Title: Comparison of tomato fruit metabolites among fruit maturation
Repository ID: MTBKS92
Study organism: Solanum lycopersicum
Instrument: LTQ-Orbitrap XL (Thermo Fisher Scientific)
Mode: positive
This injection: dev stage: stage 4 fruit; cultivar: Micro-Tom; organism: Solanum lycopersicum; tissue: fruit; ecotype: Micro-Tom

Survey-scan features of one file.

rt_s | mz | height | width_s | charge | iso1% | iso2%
260 | 195.088 | 4.8e5 | 61 | - | - | -
262 | 121.122 | 1.3e6 | 38 | - | - | -
262 | 103.112 | 7.5e5 | 17 | - | - | -
273 | 102.091 | 1.4e6 | 8 | - | - | -
283 | 291.107 | 4.7e5 | 27 | 1 | 14 | -
287 | 121.122 | 1.2e6 | 8 | - | - | -
289 | 102.091 | 1.6e6 | 19 | - | - | -
289 | 195.088 | 4.5e5 | 32 | - | - | -
291 | 121.122 | 1.1e6 | 8 | - | - | -
315 | 382.171 | 6.6e5 | 21 | 1 | 15 | -
323 | 121.122 | 1.0e6 | 30 | - | - | -
325 | 102.091 | 1.7e6 | 26 | - | - | -
327 | 195.088 | 4.6e5 | 180 | 1 | 9 | -
340 | 193.134 | 8.1e5 | 16 | 1 | 13 | -
342 | 102.091 | 1.7e6 | 9 | - | - | -
342 | 312.165 | 1.0e6 | 22 | 1 | 13 | -
353 | 102.091 | 1.5e6 | 10 | - | - | -
357 | 121.122 | 8.8e5 | 22 | - | - | -
362 | 102.091 | 1.5e6 | 10 | - | - | -
364 | 103.112 | 4.8e5 | 24 | - | - | -
368 | 102.091 | 1.5e6 | 8 | - | - | -
376 | 205.097 | 1.3e7 | 19 | 1 | 12 | 1
376 | 188.071 | 6.5e6 | 19 | 1 | 12 | 1
376 | 121.122 | 8.1e5 | 8 | - | - | -
376 | 409.187 | 7.2e5 | 13 | 1 | 24 | 2
385 | 121.122 | 7.8e5 | 6 | - | - | -
388 | 251.139 | 4.9e5 | 17 | 1 | 16 | -
395 | 121.122 | 8.5e5 | 12 | - | - | -
395 | 207.149 | 6.7e5 | 16 | 1 | 15 | -
395 | 103.112 | 4.6e5 | 27 | - | - | -
398 | 102.091 | 1.6e6 | 7 | - | - | -
402 | 363.092 | 9.2e5 | 19 | 1 | 14 | 2
402 | 121.122 | 7.9e5 | 8 | - | - | -
406 | 102.091 | 1.7e6 | 15 | - | - | -
406 | 103.112 | 4.3e5 | 59 | - | - | -
410 | 121.122 | 7.5e5 | 10 | - | - | -
414 | 525.145 | 6.4e5 | 15 | 1 | 23 | 3
417 | 102.091 | 1.4e6 | 8 | - | - | -
421 | 102.091 | 1.7e6 | 10 | - | - | -
423 | 121.122 | 7.3e5 | 12 | - | - | -
429 | 102.091 | 1.6e6 | 11 | - | - | -
433 | 144.081 | 9.4e5 | 7 | - | - | -
435 | 102.091 | 1.9e6 | 14 | - | - | -
438 | 144.081 | 1.5e6 | 5 | 1 | 11 | -
441 | 161.107 | 1.0e6 | 17 | 1 | 13 | -
443 | 144.081 | 1.5e6 | 10 | 1 | 11 | -
450 | 217.155 | 4.2e5 | 15 | 1 | 11 | -
457 | 102.091 | 1.6e6 | 8 | - | - | -
465 | 102.091 | 1.6e6 | 23 | - | - | -
467 | 401.114 | 5.5e5 | 17 | 1 | 13 | 4
481 | 517.155 | 4.1e5 | 13 | 1 | 25 | 4
483 | 217.155 | 4.0e5 | 9 | 1 | 10 | -
486 | 390.176 | 4.2e5 | 16 | 1 | 22 | -
491 | 102.091 | 1.7e6 | 10 | - | - | -
491 | 346.150 | 1.4e6 | 15 | 1 | 16 | 1
491 | 121.122 | 6.9e5 | 36 | - | - | -
493 | 323.160 | 6.1e5 | 17 | 1 | 17 | -
496 | 362.145 | 2.1e6 | 17 | 1 | 15 | 2
498 | 102.091 | 2.0e6 | 10 | - | - | -
510 | 266.162 | 1.5e6 | 12 | 2 | 31 | -
510 | 531.318 | 4.7e5 | 11 | 1 | 28 | 4
514 | 132.102 | 4.8e5 | 29 | - | - | -
517 | 325.092 | 1.4e6 | 19 | 1 | 16 | 1
517 | 343.102 | 1.2e6 | 17 | 1 | 16 | -
519 | 132.102 | 5.1e5 | 12 | - | - | -
524 | 406.171 | 5.1e5 | 17 | 1 | 17 | -
527 | 362.144 | 3.3e6 | 17 | 1 | 16 | 1
527 | 450.197 | 1.6e6 | 15 | 1 | 22 | 2
532 | 132.102 | 6.1e5 | 19 | - | - | -
540 | 462.233 | 1.9e6 | 13 | 1 | 22 | 2
540 | 265.143 | 1.1e6 | 13 | 1 | 16 | -
540 | 445.207 | 1.1e6 | 14 | 1 | 23 | 2
540 | 427.196 | 7.6e5 | 14 | 1 | 24 | -
553 | 165.055 | 4.0e5 | 16 | 1 | 9 | -
555 | 344.134 | 8.8e6 | 16 | 1 | 16 | 1
555 | 293.150 | 3.9e5 | 14 | 1 | 13 | -
559 | 102.091 | 2.0e6 | 33 | - | - | -
561 | 183.102 | 7.4e5 | 14 | 1 | 11 | -
561 | 392.155 | 4.1e5 | 16 | 1 | 14 | -
562 | 362.181 | 2.6e6 | 13 | 1 | 18 | 1
571 | 352.160 | 4.4e5 | 16 | 1 | 14 | -
573 | 517.155 | 8.1e5 | 16 | 1 | 27 | 3
575 | 102.091 | 1.9e6 | 7 | 1 | 7 | -
579 | 325.092 | 1.2e6 | 22 | 1 | 17 | -
581 | 102.091 | 2.0e6 | 11 | 1 | 6 | -
581 | 343.102 | 1.5e6 | 14 | 1 | 15 | 2
581 | 181.050 | 5.3e5 | 14 | 1 | 10 | -
581 | 163.039 | 4.9e5 | 14 | - | - | -
588 | 265.155 | 1.2e6 | 14 | 1 | 14 | -
588 | 377.108 | 6.1e5 | 21 | 1 | 16 | -
589 | 430.228 | 6.2e5 | 12 | 1 | 16 | -
593 | 102.091 | 1.7e6 | 7 | - | - | -
593 | 145.050 | 6.2e5 | 34 | - | - | -
595 | 376.160 | 4.0e6 | 14 | 1 | 17 | 2
596 | 102.091 | 2.0e6 | 11 | - | - | -
596 | 319.151 | 3.9e5 | 14 | 1 | 15 | -
604 | 145.050 | 9.0e5 | 16 | - | - | -
606 | 984.356 | 5.9e5 | 11 | 1 | 43 | 12
614 | 102.091 | 1.8e6 | 8 | - | - | -
614 | 822.303 | 7.8e5 | 12 | 1 | 35 | 9
618 | 163.039 | 7.4e5 | 8 | - | - | -
621 | 102.091 | 1.9e6 | 7 | - | - | -
621 | 127.039 | 6.5e5 | 35 | - | - | -
624 | 406.207 | 4.4e5 | 16 | 1 | 20 | -
626 | 145.050 | 1.3e6 | 8 | - | - | -
626 | 163.039 | 1.3e6 | 16 | 1 | 9 | -
627 | 355.102 | 5.2e6 | 16 | 1 | 18 | 1
629 | 549.254 | 7.1e5 | 11 | 1 | 26 | 4
632 | 102.091 | 1.9e6 | 13 | - | - | -
632 | 524.234 | 8.6e5 | 13 | 1 | 22 | 4
635 | 420.186 | 1.4e6 | 13 | 1 | 20 | 2
644 | 102.091 | 2.2e6 | 24 | - | - | -
647 | 436.181 | 1.2e6 | 13 | 1 | 19 | 2
647 | 127.039 | 9.6e5 | 26 | - | - | -
649 | 145.050 | 1.8e6 | 11 | - | - | -
649 | 132.102 | 6.5e5 | 120 | - | - | -
649 | 295.165 | 4.0e5 | 13 | 1 | 14 | 5
654 | 127.039 | 9.4e5 | 8 | - | - | -
658 | 102.091 | 1.6e6 | 6 | - | - | -
660 | 354.176 | 2.2e6 | 12 | 1 | 15 | 1
660 | 175.097 | 5.4e5 | 12 | 1 | 7 | -
660 | 554.244 | 4.1e5 | 12 | 1 | 24 | -
661 | 549.254 | 6.7e5 | 11 | 1 | 27 | 4
661 | 387.201 | 4.0e5 | 12 | 1 | 24 | -
666 | 127.039 | 1.0e6 | 11 | - | - | -
670 | 404.155 | 7.3e5 | 13 | 1 | 20 | -
670 | 225.076 | 5.6e5 | 13 | 1 | 12 | -
672 | 145.050 | 3.1e6 | 18 | - | - | -
673 | 132.102 | 2.6e6 | 12 | 1 | 6 | -
673 | 166.086 | 5.6e5 | 32 | 1 | 10 | -
673 | 118.086 | 4.4e5 | 14 | - | - | -
679 | 145.050 | 4.1e6 | 9 | - | - | -
680 | 464.212 | 2.3e6 | 11 | 1 | 21 | 2
684 | 127.039 | 2.0e6 | 5 | - | - | -
685 | 177.167 | 1.2e6 | 4 | - | - | -
685 | 194.081 | 6.1e5 | 100 | 1 | 12 | -
687 | 127.039 | 2.5e6 | 9 | - | - | -
687 | 597.181 | 5.6e5 | 16 | 1 | 27 | 5
691 | 177.167 | 2.2e6 | 11 | 2 | 21 | -
691 | 168.654 | 1.1e6 | 13 | 2 | 22 | -
691 | 353.327 | 1.0e6 | 12 | 1 | 23 | -
691 | 203.223 | 4.0e5 | 13 | 1 | 12 | -
700 | 387.201 | 9.1e5 | 17 | 1 | 21 | -
700 | 207.138 | 4.1e5 | 15 | 1 | 14 | -
703 | 400.218 | 8.6e5 | 12 | 1 | 17 | -
703 | 406.207 | 4.5e5 | 12 | 1 | 20 | -
705 | 127.039 | 2.3e6 | 19 | - | - | -
705 | 102.091 | 1.6e6 | 27 | - | - | -
711 | 163.060 | 8.2e5 | 45 | - | - | -
717 | 102.091 | 1.6e6 | 20 | - | - | -
720 | 145.050 | 4.7e6 | 22 | - | - | -
722 | 127.039 | 2.5e6 | 22 | - | - | -
722 | 254.102 | 6.6e5 | 97 | - | - | -
723 | 487.192 | 4.8e5 | 12 | 1 | 23 | -
732 | 773.213 | 2.6e6 | 10 | 1 | 35 | 9
732 | 102.091 | 1.5e6 | 17 | - | - | -
743 | 145.050 | 4.0e6 | 8 | - | - | -
744 | 540.229 | 5.2e5 | 12 | 1 | 21 | -
749 | 127.039 | 2.0e6 | 13 | - | - | -
749 | 102.091 | 1.7e6 | 25 | - | - | -
753 | 307.176 | 1.9e6 | 11 | 1 | 15 | -
754 | 127.039 | 2.8e6 | 11 | 1 | 8 | -
754 | 378.035 | 2.7e6 | 2483 | 1 | 17 | -
754 | 163.060 | 1.2e6 | 53 | 1 | 7 | 7
754 | 198.097 | 7.7e5 | 97 | 1 | 9 | -
754 | 180.087 | 7.7e5 | 99 | 1 | 6 | 19
754 | 143.034 | 5.4e5 | 100 | 1 | 6 | -
754 | 377.041 | 4.6e5 | 138 | 1 | 11 | 99
754 | 325.113 | 4.3e5 | 9 | 1 | 12 | -
757 | 596.218 | 1.1e6 | 12 | 1 | 26 | 3
760 | 127.039 | 1.9e6 | 9 | - | - | -
765 | 145.050 | 5.0e6 | 15 | - | - | -
765 | 130.050 | 1.1e6 | 97 | 1 | 5 | -
765 | 204.087 | 7.5e5 | 67 | - | - | -
765 | 230.102 | 4.2e5 | 86 | 1 | 10 | -
768 | 464.176 | 3.1e6 | 12 | 1 | 21 | 2
768 | 295.102 | 5.6e5 | 12 | 1 | 11 | -
771 | 219.149 | 3.8e6 | 15 | 1 | 13 | 1
773 | 145.050 | 1.4e6 | 8 | - | - | -
781 | 102.091 | 1.9e6 | 26 | - | - | -
785 | 434.202 | 1.2e6 | 13 | 1 | 20 | -
789 | 145.050 | 3.6e6 | 6 | - | - | -
789 | 127.039 | 2.0e6 | 11 | - | - | -
789 | 132.102 | 4.9e5 | 11 | - | - | -
791 | 376.038 | 2.9e6 | 2155 | - | - | -
791 | 380.032 | 9.2e5 | 1772 | 1 | 15 | -
792 | 163.060 | 1.0e6 | 6 | - | - | -
792 | 130.050 | 8.5e5 | 7 | 1 | 6 | -
792 | 180.087 | 6.2e5 | 76 | - | - | -
794 | 145.050 | 4.2e6 | 31 | - | - | -
794 | 127.039 | 2.3e6 | 18 | - | - | -
797 | 130.050 | 5.7e5 | 6 | - | - | -
798 | 163.060 | 6.9e5 | 6 | - | - | -
800 | 654.297 | 5.3e5 | 11 | 1 | 33 | 7
802 | 102.091 | 1.5e6 | 6 | - | - | -
803 | 578.227 | 4.4e5 | 14 | 1 | 27 | -
805 | 102.091 | 1.5e6 | 19 | - | - | -
806 | 163.060 | 7.0e5 | 9 | - | - | -
814 | 757.219 | 1.4e6 | 10 | 1 | 38 | 9
819 | 145.050 | 3.0e6 | 8 | - | - | -
